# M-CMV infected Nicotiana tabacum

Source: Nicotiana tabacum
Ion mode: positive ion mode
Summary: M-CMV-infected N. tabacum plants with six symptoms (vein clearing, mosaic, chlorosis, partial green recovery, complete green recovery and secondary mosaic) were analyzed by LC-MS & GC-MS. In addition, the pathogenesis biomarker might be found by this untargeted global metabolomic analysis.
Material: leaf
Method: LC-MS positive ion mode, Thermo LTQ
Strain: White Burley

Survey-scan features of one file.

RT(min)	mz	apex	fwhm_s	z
2.78	231.6	1.1e5	3	-
2.78	200.1	3.0e7	2	1
2.78	398.8	1.4e6	2	1
2.78	400.9	7.5e5	2	1
2.78	272.9	1.4e5	2	-
2.78	477.9	9.3e4	2	-
2.83	406.1	3.1e5	2	1
2.83	411.3	1.2e5	2	1
2.83	430.4	9.6e4	2	1
2.83	370.1	7.3e4	2	1
2.83	169.1	2.4e5	4	1
2.83	312.1	8.1e4	2	-
2.85	252.1	8.8e4	2	1
2.85	257.2	7.2e4	2	1
2.86	420.3	1.0e5	2	1
2.86	188.1	1.2e5	2	-
2.87	96.1	6.7e5	4	-
2.88	288.1	4.8e5	2	1
2.88	293.2	9.2e4	2	1
2.89	420.2	8.6e4	2	-
2.89	388.3	7.5e4	2	1
2.91	312.1	1.3e5	2	1
2.91	700.1	8.8e4	2	1
2.94	423.2	7.2e4	2	1
2.94	445.3	8.5e4	3	1
2.95	95.6	3.3e5	9	-
2.95	404.1	8.6e4	2	1
2.96	262.8	7.8e4	2	-
2.97	377.3	3.4e5	2	1
2.99	244.1	8.5e6	2	1
2.99	246.1	8.0e6	2	1
2.99	488.8	5.5e5	2	1
2.99	486.8	3.1e5	2	1
2.99	490.8	2.2e5	2	1
2.99	266.1	9.9e4	2	1
2.99	268.0	9.3e4	3	1
3.01	387.1	9.7e4	2	1
3.01	409.4	7.7e4	2	1
3.03	197.2	5.7e5	2	-
3.03	198.1	2.1e5	2	-
3.03	214.0	1.6e5	2	1
3.03	219.1	9.9e4	2	-
3.03	196.1	6.8e5	2	-
3.03	212.9	1.2e5	2	-
3.03	218.1	9.7e4	2	-
3.04	432.3	8.6e4	3	1
3.05	406.1	6.4e5	2	1
3.05	405.6	2.2e5	2	-
3.05	209.2	7.5e4	2	-
3.06	411.3	1.7e5	2	1
3.06	304.1	1.2e5	26	-
3.06	102.0	1.1e5	147	-
3.08	370.1	1.9e5	2	1
3.09	220.2	7.5e4	2	-
3.12	218.1	1.2e5	2	-
3.12	235.0	7.7e4	2	-
3.12	182.1	7.3e4	2	-
3.14	95.8	5.5e5	8	-
3.14	423.3	7.9e4	3	1
3.16	537.2	3.2e5	2	1
3.16	201.2	2.0e5	2	-
3.16	559.4	7.3e4	3	1
3.19	554.1	7.4e4	2	1
3.20	688.3	1.3e5	2	1
3.22	449.7	4.1e5	2	1
3.22	239.1	3.0e5	3	1
3.22	703.6	8.7e4	2	-
3.22	448.8	8.7e4	2	-
3.22	139.1	7.6e4	2	-
3.22	234.1	7.9e6	2	1
3.22	217.1	1.1e6	2	1
3.22	704.2	7.3e5	2	1
3.22	455.1	5.0e5	2	1
3.22	726.5	9.3e4	2	1
3.25	188.1	1.9e5	2	-
3.25	210.1	7.0e4	5	-
3.26	266.1	6.9e5	2	1
3.26	271.2	1.1e5	2	1
3.27	172.1	7.2e4	4	-
3.29	236.1	2.4e6	2	1
3.29	241.1	2.2e5	2	-
3.29	159.1	1.2e5	2	1
3.29	218.9	1.1e5	2	-
3.31	225.1	1.2e5	2	-
3.31	242.0	7.0e4	2	1
3.33	321.1	3.3e5	2	1
3.34	338.0	1.8e5	3	1
3.34	343.3	1.4e5	2	1
3.34	688.3	1.1e5	2	1
3.35	704.1	7.1e5	2	1
3.35	726.4	1.2e5	2	1
3.39	321.2	2.6e5	2	1
3.43	96.1	9.8e5	7	-
3.43	718.1	1.2e5	3	1
3.43	298.1	7.8e4	2	1
3.45	151.1	1.7e6	2	1
3.45	150.1	9.1e4	2	-
3.47	214.0	2.1e5	2	1
3.47	197.1	2.0e5	2	-
3.51	95.6	4.4e5	12	-
3.53	96.1	7.9e5	8	-
3.53	305.2	1.2e5	2	1
3.55	390.4	4.5e5	2	1
3.56	389.4	7.8e5	2	-
3.56	388.3	8.8e4	2	-
3.59	218.2	3.3e5	2	-
3.59	219.3	1.1e5	2	1
3.59	199.0	7.1e6	2	1
3.59	203.1	2.8e6	2	-
3.59	182.2	1.4e6	2	1
3.59	204.1	1.0e6	2	1
3.59	383.2	5.4e5	3	-
3.59	136.1	1.7e5	4	1
3.60	198.0	2.5e7	2	-
3.60	181.2	5.7e6	2	-
3.60	180.2	1.0e6	2	-
3.60	377.8	9.4e5	2	-
3.60	383.0	6.5e5	3	-
3.60	378.9	4.2e5	2	1
3.60	384.0	3.6e5	2	1
3.60	376.7	2.6e5	1	-
3.60	151.1	2.3e5	5	-
3.60	361.2	1.5e5	3	-
3.60	360.6	1.3e5	2	-
3.60	594.1	1.1e5	2	-
3.60	179.2	9.5e4	3	-
3.60	610.9	7.8e4	2	-
3.60	446.1	7.5e4	3	-
3.61	382.4	1.9e5	4	-
3.61	202.1	3.1e5	2	-
3.61	611.1	7.2e4	2	-
3.62	135.1	5.1e5	4	-
3.66	262.3	1.2e5	2	1
3.66	322.2	1.2e5	2	1
3.68	519.1	1.3e5	2	1
3.68	839.3	8.5e4	2	1
3.69	823.2	9.6e4	2	1
3.71	95.5	3.8e5	5	-
3.72	304.1	1.3e5	35	-
3.74	763.0	8.4e4	2	1
3.75	371.1	8.3e5	2	1
3.75	393.3	4.4e5	2	1
3.75	387.8	3.7e5	2	1
3.75	370.5	1.4e5	2	-
3.78	522.4	4.0e5	2	-
3.78	523.4	3.4e5	2	1
3.80	280.1	1.5e5	3	1
3.81	316.0	1.3e5	2	1
3.83	150.1	7.1e5	2	-
3.83	151.1	2.1e5	3	-
3.83	166.9	1.9e5	2	-
3.83	182.0	1.6e5	3	-
3.83	172.1	8.3e4	2	-
3.84	180.1	3.0e5	3	-
3.86	378.2	7.9e4	2	-
3.86	254.0	1.9e5	2	1
3.87	393.3	8.9e4	2	1
3.88	388.1	1.3e5	2	1
3.89	823.2	9.0e4	2	1
3.89	473.1	7.6e4	3	-
3.90	473.9	8.0e5	2	1
3.90	457.1	4.5e5	2	1
3.90	479.3	3.2e5	2	1
3.91	373.1	3.3e5	2	1
3.91	395.4	1.9e5	2	1
3.92	194.1	2.6e5	2	-
3.93	95.7	4.5e5	7	-
3.93	228.0	3.1e5	2	1
3.93	233.1	1.3e5	2	-
3.96	206.1	1.2e5	2	-
3.98	96.1	1.1e6	5	-
3.99	319.0	3.7e5	2	-
3.99	301.2	1.9e5	2	-
3.99	324.3	1.8e5	2	-
3.99	320.1	1.8e5	2	1
3.99	302.2	1.1e5	2	-
3.99	325.3	1.1e5	2	1
3.99	626.2	9.8e4	2	1
3.99	625.2	8.3e4	2	-
4.00	318.2	8.1e4	2	-
4.01	195.1	1.2e5	3	-
4.01	190.1	2.2e5	3	1
4.01	221.9	2.2e5	3	1
4.01	227.2	1.2e5	3	-
4.01	839.8	9.4e4	2	1
4.01	172.2	8.5e4	3	-
4.02	839.5	1.2e5	3	-
4.03	225.1	7.1e4	2	-
4.03	308.1	7.1e4	2	-
4.05	459.2	1.1e5	2	1
4.05	481.4	8.3e4	2	1
4.06	822.6	1.2e5	2	-
4.07	823.3	4.4e5	2	1
4.07	845.5	1.6e5	2	1
4.11	181.1	5.3e5	3	-
4.11	838.1	1.4e5	2	1
4.12	821.3	2.5e5	2	1
4.12	843.4	1.1e5	2	1
4.12	837.5	1.1e5	2	-
4.14	95.9	8.2e5	7	-
4.15	105.8	1.0e5	129	-
4.17	209.2	2.4e5	2	1
4.17	549.2	1.2e5	2	1
4.17	547.5	7.5e4	2	-
4.18	548.2	2.0e5	2	-
4.18	553.3	7.8e4	2	1
4.19	348.2	2.0e5	2	1
4.19	483.0	8.8e4	2	1
4.21	278.3	5.3e6	2	1
4.21	342.3	1.6e5	2	1
4.21	407.2	7.8e4	2	-
4.21	402.1	7.6e4	2	1
4.22	195.2	2.1e5	2	-
4.22	217.2	8.6e4	3	-
4.22	548.1	8.0e4	2	-
4.23	212.0	2.1e6	2	1
4.23	250.2	8.0e4	2	1
4.26	96.2	1.5e6	3	-
4.26	309.1	8.5e4	2	1
4.28	450.3	1.5e6	2	1
4.28	455.3	8.6e5	2	1
4.28	268.1	7.5e4	2	1
4.31	318.1	1.1e5	2	1
4.33	246.3	1.5e5	2	1
4.34	359.3	1.7e5	2	1
4.36	372.1	3.0e5	2	1
4.39	95.8	6.5e5	7	-
4.43	97.8	1.3e5	189	-
4.45	807.4	2.2e5	2	1
4.46	374.2	9.4e4	2	1
4.48	954.5	7.5e4	1	1
4.49	598.3	1.4e5	2	1
4.51	291.1	1.2e5	2	1
4.51	363.4	8.1e4	2	1
4.51	305.2	7.7e4	2	1
4.52	347.3	8.3e4	2	-
4.53	96.7	3.3e6	192	-
4.54	403.3	1.1e5	2	1
4.55	374.1	2.7e5	2	1
4.55	420.3	9.0e4	2	1
4.55	379.4	7.5e4	2	1
4.57	470.3	3.8e6	2	1
4.57	475.3	9.8e5	2	1
4.57	926.7	2.2e5	2	-
4.57	453.4	1.1e5	2	1
4.58	394.3	6.3e5	2	1
4.58	399.3	2.4e5	2	1
4.61	805.4	8.8e4	2	1
4.62	226.1	9.1e6	2	-
4.62	227.1	2.8e6	2	1
4.62	209.2	9.5e5	2	-
4.62	225.2	6.9e5	3	-
4.62	433.7	6.2e5	2	-
4.62	231.2	3.6e5	2	-
4.62	434.9	3.0e5	2	1
4.62	210.2	3.0e5	2	1
4.62	208.3	2.3e5	2	-
4.62	232.2	1.1e5	2	1
4.64	490.2	1.2e6	2	1
4.64	495.3	2.0e5	2	1
4.64	389.1	8.0e4	2	-
4.65	390.1	7.4e4	2	-
4.66	95.8	6.6e5	5	-
4.66	502.1	2.4e5	2	1
4.66	507.5	1.1e5	2	1
4.66	256.1	7.4e4	3	-
4.67	331.2	3.5e5	2	-
4.67	332.1	2.4e5	2	1
4.67	330.4	1.8e5	2	-
4.67	314.2	1.6e5	2	-
4.67	336.3	1.1e5	2	-
4.67	315.2	7.6e4	2	-
4.68	426.3	8.5e4	2	-
4.68	268.2	8.1e4	2	-
4.69	466.1	1.1e5	2	1
4.71	479.4	9.3e4	2	-
4.71	235.1	9.2e4	2	-
4.72	223.0	8.3e4	2	-
4.74	95.5	3.0e5	11	-
4.75	502.2	3.4e5	2	1
4.75	507.5	2.3e5	2	1
4.77	216.0	3.8e5	2	1
4.77	805.4	2.9e5	2	1
4.77	199.0	1.9e5	3	-
4.77	827.5	9.9e4	2	1
4.77	221.1	9.8e4	2	-
4.77	93.0	1.2e5	151	-
4.78	96.0	8.2e5	11	-
4.80	422.4	7.3e4	2	1
4.82	274.4	5.6e5	2	1
4.82	346.2	2.2e6	2	1
4.82	351.3	6.9e5	2	1
4.82	318.4	1.1e5	2	1
4.82	213.1	7.6e4	2	-
4.83	158.1	2.4e5	2	-
4.83	310.1	2.3e5	2	1
4.83	315.4	1.0e5	2	1
4.85	244.2	2.5e5	2	-
4.85	240.2	1.0e5	2	-
4.85	266.3	1.0e5	2	1
4.85	214.3	7.9e4	2	-
4.85	245.2	7.6e4	2	1
4.86	230.2	1.2e5	2	1
4.88	186.2	3.0e5	2	1
4.88	228.2	2.7e5	2	1
4.88	288.4	1.6e5	2	1
4.88	282.2	1.4e5	3	1
4.92	287.3	8.9e4	3	-
4.92	345.4	8.4e4	3	-
4.93	288.4	3.0e5	2	1
4.94	393.4	2.7e5	2	1
4.94	388.1	1.5e5	3	1
4.94	291.3	1.8e5	2	1
4.95	404.1	3.3e6	2	1
4.95	348.2	4.8e5	2	1
4.95	409.3	4.7e5	2	1
4.95	789.8	3.4e5	2	-
4.95	353.4	1.6e5	2	1
4.95	796.0	8.4e4	1	1
4.95	387.4	8.1e4	3	-
4.96	790.4	2.5e5	3	1
4.96	225.3	1.2e5	2	-
4.96	734.2	9.2e4	2	1
4.96	371.2	7.1e4	2	-
4.97	401.4	8.3e4	2	1
4.99	302.4	9.7e4	2	-
5.00	502.2	1.6e5	2	1
5.00	507.5	1.1e5	2	1
5.00	183.1	8.6e4	2	-
5.03	316.5	2.5e5	2	1
5.03	345.4	1.2e5	3	-
5.03	356.1	1.1e5	4	1
5.03	244.1	7.1e4	2	-
5.04	361.3	9.2e4	4	1
5.05	311.2	1.6e5	2	-
5.05	333.3	8.0e4	3	-
5.06	284.4	9.5e4	2	1
5.07	328.2	1.2e5	3	1
5.07	330.4	1.0e5	2	-
5.08	275.2	3.1e5	2	1
5.08	631.5	1.2e5	2	1
5.08	312.1	7.2e4	2	-
5.11	343.4	8.8e4	4	-
5.11	715.7	8.0e4	3	1
5.12	332.1	1.3e6	2	1
5.12	337.2	5.8e5	2	-
5.12	436.3	8.1e4	1	-
5.13	751.2	1.9e5	1	1
5.13	745.4	1.7e5	2	1
5.13	294.3	8.5e4	2	-
5.13	432.1	4.3e6	2	1
5.13	437.4	7.1e5	2	1
5.13	845.7	3.6e5	2	-
5.13	851.0	3.4e5	2	1
5.13	248.1	1.8e5	2	1
5.13	759.1	1.6e5	2	1
5.14	305.3	2.2e5	2	1
5.14	652.1	1.5e5	3	-
5.14	345.4	1.4e5	5	-
5.14	234.0	1.2e5	2	-
5.15	338.1	2.2e5	2	1
5.15	343.4	1.6e5	2	-
5.15	657.5	1.1e5	2	1
5.15	340.2	7.7e4	3	-
5.16	640.3	1.0e6	2	1
5.16	645.5	9.6e5	2	1
5.16	612.3	9.0e4	2	1
5.16	275.2	7.1e4	3	-
5.18	328.2	9.3e4	3	-
5.20	294.3	7.9e4	2	-
5.20	244.1	4.2e5	3	1
5.20	687.5	2.6e5	2	1
5.20	326.1	8.7e4	2	-
5.20	249.2	8.6e4	3	1
5.20	310.2	7.3e4	2	1
5.20	682.3	7.2e4	3	-
5.21	96.0	8.9e5	3	-
5.22	287.3	1.1e5	3	-
5.23	654.2	2.2e6	2	1
5.23	659.5	1.5e6	2	1
5.23	86.8	4.0e5	78	-
5.23	980.8	1.6e5	1	1
5.23	591.6	1.3e5	1	1
5.23	727.1	1.2e5	2	1
5.24	324.4	7.5e6	2	1
5.24	346.4	9.7e5	2	1
5.24	647.3	8.0e5	2	1
5.24	345.5	2.2e5	3	-
5.24	377.3	1.6e5	2	-
5.24	322.6	1.6e5	2	-
5.24	343.3	8.6e4	3	-
5.25	323.4	1.2e6	2	-
5.25	669.4	4.8e5	1	-
5.25	646.6	4.2e5	4	-
5.25	668.4	1.7e5	3	-
5.25	645.5	1.1e5	1	-
5.25	296.2	1.9e5	1	-
5.26	235.2	1.6e5	2	-
5.26	294.1	7.8e4	2	-
5.27	95.8	3.4e5	4	-
